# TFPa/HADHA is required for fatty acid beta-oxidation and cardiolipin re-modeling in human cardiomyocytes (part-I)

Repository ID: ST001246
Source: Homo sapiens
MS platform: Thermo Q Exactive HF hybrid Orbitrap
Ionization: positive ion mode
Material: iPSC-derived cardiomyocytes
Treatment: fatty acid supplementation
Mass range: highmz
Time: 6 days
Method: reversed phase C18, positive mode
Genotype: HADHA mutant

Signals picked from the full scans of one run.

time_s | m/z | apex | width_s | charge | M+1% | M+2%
424 | 1262.373 | 4.1e4 | 3 | - | - | -
424 | 1263.373 | 4.3e4 | 4 | - | - | -
424 | 1249.363 | 8.4e4 | 3 | 1 | 81 | 58
424 | 1247.359 | 5.7e4 | 4 | - | - | -
425 | 1248.364 | 8.5e4 | 3 | - | - | -
425 | 1262.135 | 1.2e5 | 4 | 1 | 91 | 43
425 | 1264.372 | 3.7e4 | 4 | - | - | -
433 | 1334.479 | 4.5e4 | 3 | 1 | 51 | -
433 | 1652.385 | 3.0e5 | 2 | 1 | 108 | 59
433 | 1274.015 | 9.2e4 | 3 | 2 | 163 | -
433 | 1345.485 | 4.5e4 | 3 | 2 | 96 | -
433 | 1710.348 | 4.3e4 | 2 | 1 | 92 | 83
433 | 1287.523 | 4.2e4 | 3 | 2 | 132 | -
433 | 1362.455 | 4.1e4 | 4 | 1 | 90 | -
433 | 1630.406 | 6.3e4 | 2 | 1 | 118 | 64
433 | 1302.995 | 6.0e4 | 3 | 2 | 152 | -
433 | 1331.975 | 3.9e4 | 3 | 2 | 164 | -
434 | 1245.035 | 1.1e5 | 3 | 2 | 163 | -
434 | 1334.982 | 3.4e4 | 3 | 1 | 33 | 36
434 | 1361.954 | 4.0e4 | 3 | 1 | 93 | 63
434 | 1511.262 | 3.5e4 | 2 | - | - | -
434 | 1333.978 | 5.6e4 | 3 | - | - | -
434 | 1276.522 | 3.4e4 | 3 | - | - | -
435 | 1484.244 | 1.5e5 | 2 | 1 | 106 | 48
435 | 1622.307 | 3.4e4 | 4 | 1 | 65 | -
436 | 1316.104 | 1.7e5 | 3 | 1 | 88 | 44
443 | 1216.070 | 6.5e4 | 3 | - | - | -
443 | 1217.074 | 5.3e4 | 3 | 1 | 47 | -
445 | 1242.086 | 9.1e4 | 3 | 1 | 86 | -
446 | 1268.100 | 1.7e5 | 2 | 1 | 85 | 39
447 | 1293.166 | 4.1e5 | 2 | 1 | 86 | 40
448 | 1267.150 | 6.5e4 | 2 | 1 | 80 | -
449 | 1296.250 | 9.0e4 | 3 | 1 | 85 | 41
449 | 1482.306 | 4.7e4 | 3 | 1 | 114 | 48
450 | 1270.237 | 4.1e4 | 3 | 1 | 97 | 45
451 | 1266.205 | 2.6e5 | 3 | 1 | 86 | 41
451 | 1326.382 | 4.0e4 | 3 | 1 | 53 | -
451 | 1302.242 | 3.9e4 | 3 | 1 | 92 | 41
452 | 1340.390 | 3.8e4 | 4 | - | - | -
452 | 1276.229 | 5.4e4 | 3 | 1 | 89 | 42
452 | 1322.381 | 1.2e5 | 3 | 1 | 105 | 86
452 | 1336.392 | 8.5e4 | 4 | 1 | 104 | 102
452 | 1321.376 | 8.1e4 | 3 | - | - | -
452 | 1335.393 | 3.4e4 | 3 | - | - | -
477 | 1410.412 | 8.1e4 | 4 | 1 | 135 | -
477 | 1395.399 | 6.9e4 | 3 | 1 | 134 | -
478 | 1414.409 | 4.6e4 | 4 | - | - | -
481 | 1235.367 | 8.6e4 | 3 | 1 | 100 | 70
481 | 1234.366 | 6.6e4 | 3 | - | - | -
488 | 1322.269 | 3.9e5 | 3 | 1 | 94 | 45
499 | 1446.405 | 3.3e5 | 3 | 1 | 58 | 30
499 | 1485.431 | 7.8e4 | 4 | 1 | 106 | -
499 | 1469.419 | 4.9e4 | 3 | - | - | -
499 | 1473.419 | 4.8e4 | 4 | - | - | -
499 | 1488.428 | 4.4e4 | 3 | 1 | 60 | 35
500 | 1484.431 | 6.1e4 | 3 | - | - | -
500 | 1487.429 | 6.2e4 | 3 | - | - | -
500 | 1442.408 | 3.4e5 | 3 | - | - | -
500 | 1470.419 | 6.9e4 | 4 | 1 | 119 | 96
506 | 1308.385 | 5.0e4 | 3 | 1 | 130 | -
506 | 1312.383 | 3.5e4 | 4 | 1 | 59 | 28
520 | 1559.450 | 6.4e4 | 3 | - | - | -
520 | 1561.449 | 5.3e4 | 3 | - | - | -
521 | 1560.449 | 6.6e4 | 3 | - | - | -
521 | 1558.450 | 4.7e4 | 3 | - | - | -
521 | 1543.439 | 4.1e4 | 3 | - | - | -
521 | 1562.448 | 3.8e4 | 3 | - | - | -
521 | 1516.426 | 2.7e5 | 3 | 1 | 145 | -
521 | 1544.439 | 6.3e4 | 3 | 1 | 119 | 101
521 | 1415.900 | 3.6e4 | 6 | - | - | -
522 | 1394.922 | 5.0e4 | 9 | 1 | 48 | -
522 | 1372.941 | 4.2e4 | 9 | - | - | -
523 | 1393.919 | 5.5e4 | 9 | - | - | -
523 | 1389.968 | 3.8e4 | 7 | - | - | -
523 | 1371.937 | 5.2e4 | 10 | - | - | -
524 | 1513.916 | 6.4e4 | 8 | - | - | -
524 | 1388.964 | 4.4e4 | 9 | - | - | -
524 | 1465.997 | 9.4e4 | 14 | - | - | -
526 | 1441.914 | 3.3e5 | 3 | 1 | 90 | 46
526 | 1463.898 | 3.0e5 | 5 | 1 | 84 | -
526 | 1521.856 | 1.0e5 | 4 | 1 | 98 | 79
526 | 1579.814 | 4.5e4 | 4 | 1 | 93 | 104
527 | 1544.968 | 6.9e4 | 5 | 1 | 54 | -
527 | 1565.940 | 6.4e4 | 3 | 1 | 85 | 52
527 | 1444.928 | 6.4e4 | 6 | - | - | -
527 | 1597.886 | 6.1e4 | 6 | 1 | 101 | 74
527 | 1506.370 | 4.0e4 | 3 | 2 | 170 | -
527 | 1674.816 | 3.9e4 | 4 | - | - | -
528 | 1543.960 | 9.7e4 | 5 | - | - | -
528 | 1528.918 | 6.2e4 | 2 | - | - | -
528 | 1535.363 | 3.9e4 | 3 | 1 | 117 | -
528 | 1535.843 | 3.8e4 | 4 | 2 | 122 | -
528 | 1521.977 | 2.9e5 | 7 | 1 | 87 | 53
528 | 1539.928 | 1.9e5 | 5 | 1 | 84 | 50
528 | 1465.904 | 1.7e5 | 7 | 2 | 103 | -
528 | 1502.005 | 1.5e5 | 8 | - | - | -
528 | 1606.830 | 1.5e5 | 5 | - | - | -
528 | 1464.995 | 1.4e5 | 10 | - | - | -
528 | 1548.371 | 1.4e5 | 3 | 2 | 295 | -
528 | 1476.899 | 1.4e5 | 4 | 2 | 108 | -
